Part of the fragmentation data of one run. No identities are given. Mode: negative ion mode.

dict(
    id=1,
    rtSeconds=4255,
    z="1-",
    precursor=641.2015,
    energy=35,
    moz=[293.2040,313.2086,314.2613,503.2648,504.2572,505.8881,521.1443,522.2618,546.4324,595.9714,615.2618,624.2386],
    intensity=[1,4,5,39,100,2,1,5,3,3,1,3]
)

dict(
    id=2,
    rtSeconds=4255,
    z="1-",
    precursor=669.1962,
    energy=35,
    moz=[201.1843,287.3002,289.1742,300.9383,313.1313,325.3492,338.9534,363.2307,383.1824,434.1302,435.6510,450.3677,467.1372,486.3765,494.2501,506.2407,510.8935,513.4459,547.3052,548.3336,564.9384,573.7747,592.7350,596.4984,599.7038,605.2263,610.1666,613.2569,622.2234,623.3417,624.6089,625.3441,633.2886,635.3939,651.0814,659.6172],
    intensity=[9,5,12,8,7,13,23,7,7,7,9,8,14,10,6,11,25,6,8,10,9,24,13,6,19,9,8,16,12,100,20,5,30,6,50,18]
)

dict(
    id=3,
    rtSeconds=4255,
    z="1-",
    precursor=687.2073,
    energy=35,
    moz=[221.0727,249.1374,256.2491,312.0978,397.3638,399.2255,411.1499,423.0794,423.9188,429.2480,431.3942,433.2627,499.4702,503.0996,545.4679,549.2200,557.3210,596.5198,599.7723,619.5765,624.8078,641.3793,651.1314,665.2180,668.3421,669.4924,671.0649],
    intensity=[61,14,100,35,19,17,31,16,78,25,37,34,30,30,54,41,20,21,22,36,15,86,36,66,11,56,17]
)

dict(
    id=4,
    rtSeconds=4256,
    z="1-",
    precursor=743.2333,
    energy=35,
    moz=[345.2922,371.3027,389.0327,431.4072,445.0945,449.3134,478.2551,501.2960,517.6190,531.3877,535.2585,549.2061,550.4276,551.2711,567.4584,603.8795,609.1689,658.4672,670.0988,697.0466,699.4730,713.7753,725.1021,725.7071],
    intensity=[3,1,1,2,2,12,2,1,3,2,5,100,2,1,6,3,1,5,3,8,2,2,4,1]
)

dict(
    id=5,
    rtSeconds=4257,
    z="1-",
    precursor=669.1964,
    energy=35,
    moz=[261.2553,313.3694,337.9666,339.2504,359.3118,402.0725,409.1667,426.3101,427.2082,461.4795,468.3920,484.7545,505.1277,517.2804,545.3077,555.1669,572.6280,573.6539,579.1516,581.2037,582.3198,594.4064,600.9468,604.9810,606.3155,609.6423,615.1708,621.3520,623.1172,624.1700,625.3477,637.6644,638.7961,639.4236,645.4431,651.6014],
    intensity=[4,4,6,4,3,8,14,5,27,4,7,5,2,8,4,4,5,5,2,6,2,4,6,2,6,10,6,8,100,10,25,3,8,5,7,9]
)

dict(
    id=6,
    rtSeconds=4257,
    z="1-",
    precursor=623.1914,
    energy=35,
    moz=[295.1329,339.1357,350.0171,351.2243,365.1473,383.0974,459.2781,503.1687,608.3573],
    intensity=[1,15,2,2,96,11,7,100,2]
)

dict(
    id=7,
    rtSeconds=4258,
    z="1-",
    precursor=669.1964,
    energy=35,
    moz=[242.2939,253.1739,280.2141,294.0312,325.3026,340.2845,403.6609,409.4058,518.3652,539.1168,549.1198,582.7093,598.4055,624.2470,625.6205,633.5819,634.2896,638.1691,646.9345,652.2855,653.4717,666.0045],
    intensity=[16,4,8,12,11,13,11,19,15,5,5,12,25,67,25,9,9,22,100,72,26,20]
)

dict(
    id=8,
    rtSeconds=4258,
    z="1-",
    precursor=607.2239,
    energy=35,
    moz=[269.0659,315.1933,365.1101,383.4072,385.3509,397.3741,401.4738,409.1641,435.2952,441.1691,443.1539,453.1896,454.9929,457.2310,459.3363,467.3973,471.4387,483.6738,485.3321,493.3080,499.5007,510.1566,511.3777,519.3115,529.3033,537.2182,545.4767,546.7623,562.3262,563.2989,564.1750,565.1613,570.9068,573.2203,588.6191,589.3834],
    intensity=[2,1,2,5,3,2,10,6,3,7,4,14,3,2,1,6,2,1,9,2,3,1,20,3,49,2,6,5,8,100,2,1,2,2,10,52]
)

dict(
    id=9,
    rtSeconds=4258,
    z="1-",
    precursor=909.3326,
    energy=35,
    moz=[713.3694,714.3962,715.3956,728.4887,729.5690,768.2376,769.4720,862.3996,863.4193,892.2805,893.3768],
    intensity=[24,100,44,2,1,8,3,7,3,6,2]
)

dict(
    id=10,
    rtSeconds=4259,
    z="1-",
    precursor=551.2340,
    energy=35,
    moz=[169.0685,172.1707,181.0230,202.8705,213.0881,219.9170,238.9212,255.9025,257.0078,263.2068,273.0010,275.0654,283.3324,291.1765,309.1472,317.2336,333.2547,343.2213,351.2445,369.4561,371.2817,385.2098,389.3173,403.3282,429.3306,441.3177,455.2428,463.1776,473.3495,498.1871,499.3325,507.2984,515.1910,517.2607,523.5539,533.3376],
    intensity=[6,2,7,2,9,2,2,3,46,3,3,8,2,64,100,2,3,7,5,3,23,9,2,2,16,10,16,3,17,2,80,17,3,52,2,41]
)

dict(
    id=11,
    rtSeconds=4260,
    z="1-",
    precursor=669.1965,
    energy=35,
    moz=[245.2986,268.9802,311.0806,320.9151,335.3357,339.1770,363.2195,409.1981,461.4410,465.6588,471.4385,483.3580,489.2217,491.3317,495.4078,510.5243,513.0074,531.3604,540.5998,548.4948,551.1588,554.1172,569.5226,573.4594,575.9427,580.1520,585.1022,590.6041,592.8468,622.4020,623.4249,624.4572,641.3828,649.8124,651.1359,651.8786],
    intensity=[5,8,6,9,5,7,15,9,10,4,15,13,5,22,4,12,14,14,19,5,7,9,12,22,4,7,4,19,10,5,100,4,5,4,35,7]
)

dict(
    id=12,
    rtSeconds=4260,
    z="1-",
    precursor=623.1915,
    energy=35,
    moz=[339.2509,351.1166,365.1300,383.0725,459.3884,503.2414],
    intensity=[14,1,100,12,5,97]
)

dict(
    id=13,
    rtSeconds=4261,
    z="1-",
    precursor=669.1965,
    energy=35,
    moz=[250.0327,311.2201,320.0436,325.2516,345.1516,348.1389,360.1143,382.1088,462.2343,479.5325,483.5620,491.7372,500.3910,517.6168,523.1167,540.9709,557.1407,582.7878,585.4496,587.2492,597.0258,610.5667,623.1343,624.2878,634.4437,642.4667,650.7324,651.8909,652.5851,659.3965],
    intensity=[13,29,13,13,10,6,10,5,10,13,53,7,21,5,35,9,17,6,26,8,8,34,11,88,9,8,15,100,8,23]
)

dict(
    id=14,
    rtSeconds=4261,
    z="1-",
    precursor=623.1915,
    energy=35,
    moz=[339.2618,340.2222,351.2629,365.1879,366.1248,383.0074,384.0527,459.2142,460.3627,503.1778,504.1760],
    intensity=[11,2,1,83,21,11,3,6,3,100,29]
)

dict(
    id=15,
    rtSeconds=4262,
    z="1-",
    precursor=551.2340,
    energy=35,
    moz=[181.0427,195.1013,213.0403,239.0467,257.1133,275.2201,291.2139,309.1890,343.1754,351.3323,357.1345,369.2183,371.3232,385.0656,387.3231,389.3038,403.4051,418.8494,429.3977,441.3448,454.6751,455.4084,473.3486,481.2316,488.3008,489.4493,491.4225,497.2288,499.3048,503.4568,505.0280,507.2393,515.3574,517.4040,533.3320,536.4261],
    intensity=[5,7,7,5,54,5,54,100,7,4,3,6,16,6,4,4,5,2,7,7,8,26,21,2,4,3,2,2,94,3,2,24,3,62,40,3]
)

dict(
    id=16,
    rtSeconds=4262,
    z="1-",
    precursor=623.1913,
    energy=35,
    moz=[339.1943,351.2045,365.1552,383.0801,459.2833,503.1543],
    intensity=[14,1,94,11,7,100]
)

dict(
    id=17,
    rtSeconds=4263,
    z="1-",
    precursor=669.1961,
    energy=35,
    moz=[268.1929,280.2209,284.9393,296.2530,339.0931,365.0480,373.7431,403.0706,410.4818,451.3258,473.3117,480.4616,489.1677,493.6039,549.5621,556.2466,558.6395,575.5021,580.4348,607.2098,607.8185,623.9985,624.9828,626.2066,634.1246,636.3499,651.2523,652.4851],
    intensity=[12,9,13,21,24,20,20,62,26,9,38,25,10,19,27,69,100,10,22,10,20,75,26,48,17,20,10,40]
)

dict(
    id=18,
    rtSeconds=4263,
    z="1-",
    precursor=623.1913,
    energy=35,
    moz=[339.1625,340.2661,351.2045,365.1503,366.1962,383.0767,384.1283,459.2466,460.1915,503.1529,504.2521],
    intensity=[11,3,2,86,20,10,2,5,2,100,27]
)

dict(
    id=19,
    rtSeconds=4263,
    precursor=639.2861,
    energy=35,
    moz=[217.0315,234.9252,269.2284,275.1982,301.2292,327.3239,345.2014,361.1647,363.1527,379.1619,381.1259,397.2441,401.1742,415.3136,431.3923,473.2023,491.2427,501.1914,509.4041,513.3492,518.8954,530.9897,543.3943,547.2978,561.3011,563.5177,567.3781,579.1407,593.1146,595.4188,602.8102,605.4515,607.1850,620.8338,621.7033,630.3711],
    intensity=[5,3,6,4,7,7,26,3,3,63,13,100,3,5,3,5,4,3,5,5,4,7,5,3,5,4,2,3,3,10,3,13,3,8,9,6]
)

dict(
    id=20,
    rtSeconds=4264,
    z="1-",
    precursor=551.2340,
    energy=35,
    moz=[169.1453,180.9849,213.0430,217.1408,220.9398,246.9689,257.1146,273.2272,275.1851,291.1647,309.0798,317.2667,343.2749,351.2656,353.4267,371.3702,385.2351,387.1503,411.3049,415.1752,421.2427,429.5024,441.1058,455.5258,459.3753,463.2313,473.2844,475.4432,487.2117,499.4022,505.4550,507.2762,515.2829,516.8157,517.4283,533.2699],
    intensity=[5,5,4,3,5,3,42,3,11,53,100,3,14,5,3,26,12,7,4,5,7,10,5,22,3,3,12,3,4,61,3,17,9,19,36,36]
)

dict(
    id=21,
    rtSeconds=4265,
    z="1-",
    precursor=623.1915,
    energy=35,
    moz=[339.1873,340.2972,351.2108,365.1605,366.2384,383.0876,384.2086,459.2195,460.2569,503.1766,504.1911],
    intensity=[10,3,2,83,19,10,3,7,2,100,24]
)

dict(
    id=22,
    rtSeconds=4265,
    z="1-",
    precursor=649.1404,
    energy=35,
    moz=[181.1505,194.0734,212.9563,251.2643,256.0670,257.1868,274.1221,275.0236,309.2937,327.2241,370.9592,372.2715,373.1488,388.3303,398.4196,436.2789,485.5475,486.9136,494.1582,508.3444,528.5826,531.5753,569.3969,587.2455,587.9386,589.4738,593.2974,595.0801,603.2341,605.2100,611.3992,612.7851,615.0993,631.3345,646.1066],
    intensity=[1,2,1,6,3,11,7,21,4,7,3,5,16,3,1,2,4,4,2,4,1,2,7,4,3,1,2,2,12,100,5,5,1,3,1]
)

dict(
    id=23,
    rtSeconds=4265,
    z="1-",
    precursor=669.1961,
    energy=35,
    moz=[255.3208,279.1517,311.2187,313.2412,341.2706,383.0952,409.2801,420.1627,441.8851,447.1648,483.4268,503.4828,535.4782,540.8795,551.2836,555.2079,575.6515,577.3560,581.3417,592.4016,611.4090,619.1757,625.2575,626.0353,627.2634,635.1865,639.7324,641.5538,652.8865,654.4048],
    intensity=[30,39,4,14,10,18,9,15,11,7,15,13,9,43,16,17,20,39,26,14,19,61,26,13,35,30,5,17,100,5]
)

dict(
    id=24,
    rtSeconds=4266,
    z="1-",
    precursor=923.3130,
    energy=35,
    moz=[339.1501,395.2981,425.2041,475.3959,501.3091,518.8452,519.4736,535.1620,549.2939,551.3372,567.2745,625.4277,667.1780,699.3218,711.3815,713.4953,725.1393,726.4188,727.2822,729.3624,741.2076,747.3115,769.4701,781.4108,785.2778,799.2669,831.5458,835.3068,861.3660,875.3397,877.2134,879.0292,887.3893,893.7892,904.7053,905.4008],
    intensity=[2,2,4,2,3,2,3,2,3,6,12,3,2,2,3,2,3,8,53,17,5,54,2,22,5,2,2,4,4,44,3,6,8,2,7,100]
)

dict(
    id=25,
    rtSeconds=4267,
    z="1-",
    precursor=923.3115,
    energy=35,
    moz=[283.0168,309.0566,353.2088,355.1465,366.9467,370.8837,425.2933,503.3427,519.2437,549.2117,551.3314,567.2761,602.3678,681.2310,683.8201,695.4038,697.3929,699.3615,711.3032,712.2026,725.4473,727.3785,729.2321,730.4918,737.0351,741.2037,747.2665,781.2391,831.5041,861.2841,874.7211,875.3448,879.1588,887.3663,893.6030,905.2778],
    intensity=[1,3,2,2,2,2,2,2,7,5,5,11,1,2,1,3,3,5,2,1,2,52,8,2,1,1,39,22,3,3,3,52,1,7,2,100]
)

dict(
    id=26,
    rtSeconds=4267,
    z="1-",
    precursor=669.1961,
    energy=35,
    moz=[243.2486,256.9175,271.2914,313.0084,329.0884,341.4003,394.3871,412.3183,467.2734,476.0925,489.5783,503.4418,517.6948,524.9912,528.9831,531.3043,547.8915,551.4146,557.0191,578.3322,587.1595,589.5305,609.2380,625.2829,627.2912,635.0320,639.4439,641.5777,643.2563,644.9814,653.2847],
    intensity=[10,17,14,8,21,15,7,9,4,6,9,10,10,8,4,12,4,5,21,9,16,29,36,40,37,40,21,8,14,21,100]
)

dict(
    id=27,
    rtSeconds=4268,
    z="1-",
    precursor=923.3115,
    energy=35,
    moz=[353.1030,366.2095,425.3426,501.5123,519.2385,520.2025,549.4422,550.2818,551.3521,552.2096,553.4594,567.2819,568.3488,625.5809,682.3011,683.5292,686.1077,712.4171,716.1962,727.1978,728.3871,729.3411,730.4207,747.3399,748.2665,781.2471,782.2820,804.7990,844.7041,862.3935,875.6031,876.3123,880.5357,888.3364,905.3001,906.3339],
    intensity=[4,3,4,4,3,4,6,8,5,5,2,7,9,3,7,3,3,3,2,51,33,7,13,20,33,8,20,2,3,5,29,54,2,6,35,100]
)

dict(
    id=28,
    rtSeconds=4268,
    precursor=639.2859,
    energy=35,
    moz=[269.9294,271.0438,272.9882,277.0536,301.0885,315.1552,317.2856,321.3560,327.2029,331.1708,344.1849,345.1898,347.1462,379.1641,381.1206,397.2499,411.6967,431.1531,433.2382,445.1806,457.4701,469.2015,519.2778,530.9944,537.7360,539.4417,543.6760,554.8287,587.4112,589.3417,595.2251,605.4892,607.3524,612.6428,620.8612,621.4740],
    intensity=[3,3,2,4,3,2,2,2,5,4,4,25,2,93,12,100,3,6,3,4,2,5,5,3,5,4,4,6,14,3,22,15,5,7,18,13]
)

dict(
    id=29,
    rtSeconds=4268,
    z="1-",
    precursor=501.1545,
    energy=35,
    moz=[217.0525,261.0337,381.1183,460.1664],
    intensity=[7,60,100,1]
)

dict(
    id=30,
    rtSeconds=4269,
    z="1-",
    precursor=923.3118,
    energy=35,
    moz=[327.3785,341.2350,353.3135,354.3691,371.2090,425.1330,471.2521,475.2503,501.1401,505.2261,519.2640,533.2128,549.3251,551.3300,567.2195,625.5445,681.3936,683.2343,697.3945,699.4785,711.4426,715.4436,726.6368,727.3022,729.2087,741.2664,747.3539,781.3051,799.4048,851.9492,857.3376,861.3501,875.3304,878.9263,887.3016,905.2578],
    intensity=[2,2,1,2,2,1,1,1,2,1,6,2,5,4,7,3,2,2,1,2,5,1,5,41,16,4,41,19,3,1,2,1,51,1,7,100]
)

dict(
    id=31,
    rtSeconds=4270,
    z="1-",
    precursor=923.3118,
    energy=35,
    moz=[339.3226,371.3492,472.1621,490.1600,519.3784,533.3673,549.3263,550.3540,551.2837,552.4035,567.2919,568.1580,697.3350,698.2366,700.4219,711.7759,716.5677,726.3331,727.2694,728.2695,729.3928,730.2267,741.2869,747.1871,748.3035,781.3975,782.3334,862.4933,875.2779,876.4018,878.1623,880.3994,887.2312,888.3976,905.4535,906.4159],
    intensity=[3,4,3,3,6,3,4,3,8,5,14,5,4,4,4,4,4,3,41,40,16,8,4,30,46,18,28,4,38,64,3,6,5,11,97,100]
)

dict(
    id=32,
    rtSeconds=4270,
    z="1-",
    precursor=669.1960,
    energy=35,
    moz=[276.0063,313.1219,317.1867,327.2715,386.4557,391.2882,400.4178,428.5229,433.9039,435.2917,452.9448,490.4044,505.5454,552.5079,554.0967,575.5265,583.3738,603.0817,624.6188,625.5973,627.1845,635.4540,646.1880,653.9979],
    intensity=[18,29,58,19,25,54,30,21,11,27,21,9,35,9,18,72,14,30,95,66,100,20,15,13]
)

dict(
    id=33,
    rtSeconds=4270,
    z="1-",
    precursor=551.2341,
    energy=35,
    moz=[167.0513,201.8901,204.0574,221.8757,255.7930,256.9761,258.0286,269.3183,275.0181,291.0897,292.0998,307.3106,309.2059,310.1389,322.3818,325.8916,376.4659,389.3989,430.1970,441.3102,442.1824,454.4230,456.3521,458.3787,474.7220,476.5709,500.3402,505.6152,508.3110,514.3697,516.1503,517.5076,518.3942,520.5281,525.4277,534.3202],
    intensity=[7,7,11,29,4,11,19,11,8,31,17,4,39,47,7,6,9,4,5,14,5,4,100,18,10,4,51,4,41,6,20,17,58,8,9,12]
)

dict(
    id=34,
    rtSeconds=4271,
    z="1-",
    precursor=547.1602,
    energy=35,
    moz=[219.0896,319.2545,325.3959,346.1785,353.0782,361.4442,369.3813,391.4182,401.1574,409.1509,411.1763,429.3326,442.9467,446.4714,459.1307,475.7217,501.5259,502.4032,511.3858,514.7920,515.4581,526.7547,528.2775,529.5610],
    intensity=[21,5,20,9,24,7,37,12,18,42,6,30,14,36,100,4,34,34,19,9,12,27,14,30]
)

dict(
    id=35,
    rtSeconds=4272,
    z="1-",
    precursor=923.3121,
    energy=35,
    moz=[355.1528,371.2678,501.1471,519.4629,520.3533,534.1699,549.3228,550.3347,551.1429,567.3057,568.3227,684.4361,698.8344,711.2827,712.5712,715.5319,716.5627,726.1547,727.3072,728.3741,729.5392,730.4843,741.4799,742.2297,747.2347,748.2936,781.3608,782.3243,799.2288,875.2298,876.3654,887.3198,888.3438,896.9009,905.2802,906.3795],
    intensity=[3,5,3,6,3,2,4,3,7,12,10,2,3,2,3,3,4,9,57,53,8,11,4,2,38,42,26,23,3,34,50,4,9,2,65,100]
)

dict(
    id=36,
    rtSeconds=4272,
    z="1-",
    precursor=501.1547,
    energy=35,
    moz=[173.0784,217.0778,261.0440,381.2024],
    intensity=[1,8,59,100]
)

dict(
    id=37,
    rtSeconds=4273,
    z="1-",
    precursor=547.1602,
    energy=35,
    moz=[253.1181,311.3568,346.1140,355.3859,375.1894,383.3595,447.4132,457.1264,459.2298,463.9933,469.5714,475.3909,483.0403,487.0939,493.1132,498.1093,499.2096,500.6741,501.3696,503.7073,511.5010,513.4860,514.3683,515.8011,529.4864,530.5356,533.2446,541.2308],
    intensity=[23,10,13,8,100,12,28,9,71,20,10,9,23,9,18,8,15,19,31,6,23,23,6,19,40,6,11,10]
)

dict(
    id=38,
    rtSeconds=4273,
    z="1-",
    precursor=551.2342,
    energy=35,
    moz=[195.2323,217.0479,222.0073,229.1701,257.1329,258.1777,274.9501,276.2120,291.2166,292.2575,309.0847,310.1301,318.0477,342.3892,344.2446,348.1466,363.3839,372.3439,397.4365,404.2206,417.0549,445.0155,446.0655,451.3241,455.3196,456.2331,474.4227,499.5394,500.5055,506.0999,507.3981,508.4305,514.5482,516.1576,518.3878,534.5429],
    intensity=[6,7,51,10,48,23,13,21,57,31,85,100,18,10,9,21,7,26,9,13,20,8,6,24,11,87,38,7,56,8,12,33,9,19,73,21]
)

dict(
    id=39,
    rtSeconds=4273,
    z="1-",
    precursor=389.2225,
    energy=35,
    moz=[205.1863,223.1061,275.2939,317.1755,343.1491,345.2005,371.3686,372.4471],
    intensity=[1,100,1,1,2,9,9,1]
)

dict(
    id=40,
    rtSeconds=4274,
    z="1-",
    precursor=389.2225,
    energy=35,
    moz=[223.0609,259.1576,343.2360,345.2921,371.3381],
    intensity=[100,2,2,5,7]
)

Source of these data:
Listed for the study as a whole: Petroselinum crispum, blank sample
MS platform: LTQ-FT (Thermo Fisher Scientific)
Sample: treatment: cultivation shelf grown, 15N labeled; tissue: root; cultivar: Paramount
Title: LC-MS analysis of parsley
Accession: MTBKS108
